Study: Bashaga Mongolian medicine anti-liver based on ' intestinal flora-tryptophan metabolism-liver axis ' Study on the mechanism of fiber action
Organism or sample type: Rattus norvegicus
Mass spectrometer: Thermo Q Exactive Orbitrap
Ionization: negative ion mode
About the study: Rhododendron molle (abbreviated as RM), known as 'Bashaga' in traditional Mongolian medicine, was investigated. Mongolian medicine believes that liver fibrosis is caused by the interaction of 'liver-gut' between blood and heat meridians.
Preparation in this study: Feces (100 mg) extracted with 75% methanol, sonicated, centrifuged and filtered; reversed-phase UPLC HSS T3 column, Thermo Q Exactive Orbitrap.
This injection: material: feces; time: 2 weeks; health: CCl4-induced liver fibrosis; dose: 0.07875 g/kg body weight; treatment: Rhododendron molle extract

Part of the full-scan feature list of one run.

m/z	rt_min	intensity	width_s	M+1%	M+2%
836.488	7.24	8.4e6	8	-	-
289.181	7.24	7.4e6	8	15	-
523.310	7.24	3.3e6	14	43	-
580.328	7.24	2.8e6	12	36	-
116.927	7.24	2.7e6	21	-	-
165.018	7.24	2.3e6	10	7	-
821.534	7.24	2.3e6	8	47	14
339.200	7.24	2.0e6	10	12	-
534.193	7.24	1.5e6	10	19	-
537.289	7.24	1.4e6	10	48	-
265.148	7.24	1.3e6	10	-	-
515.305	7.24	1.1e6	8	-	-
132.867	7.24	1.1e6	62	-	-
863.602	7.24	9.0e5	8	-	-
121.028	7.24	8.8e5	12	-	-
475.247	7.24	8.5e5	14	-	-
195.896	7.24	8.1e5	8	-	-
497.294	7.24	7.4e5	10	-	-
325.184	7.24	7.2e5	8	-	-
505.239	7.24	6.8e5	12	-	-
877.619	7.24	6.6e5	8	-	-
509.290	7.24	6.4e5	14	-	-
471.311	7.27	2.5e6	10	30	-
337.205	7.27	2.2e6	10	-	-
454.281	7.27	8.0e5	10	-	-
867.531	7.27	7.9e5	10	36	-
115.919	7.27	6.4e5	27	-	-
389.270	7.31	1.9e7	11	26	-
781.562	7.31	7.1e6	8	49	-
476.263	7.31	2.8e6	14	28	-
803.544	7.31	1.3e6	6	-	-
449.244	7.31	1.0e6	17	-	-
564.331	7.31	6.7e5	12	-	-
134.864	7.31	6.6e5	49	-	-
315.254	7.34	3.0e6	8	-	-
521.243	7.34	6.9e5	19	-	-
516.150	7.34	6.5e5	11	-	-
189.857	7.38	1.3e6	39	-	-
461.327	7.38	1.1e6	8	-	-
168.835	7.38	1.1e6	34	-	-
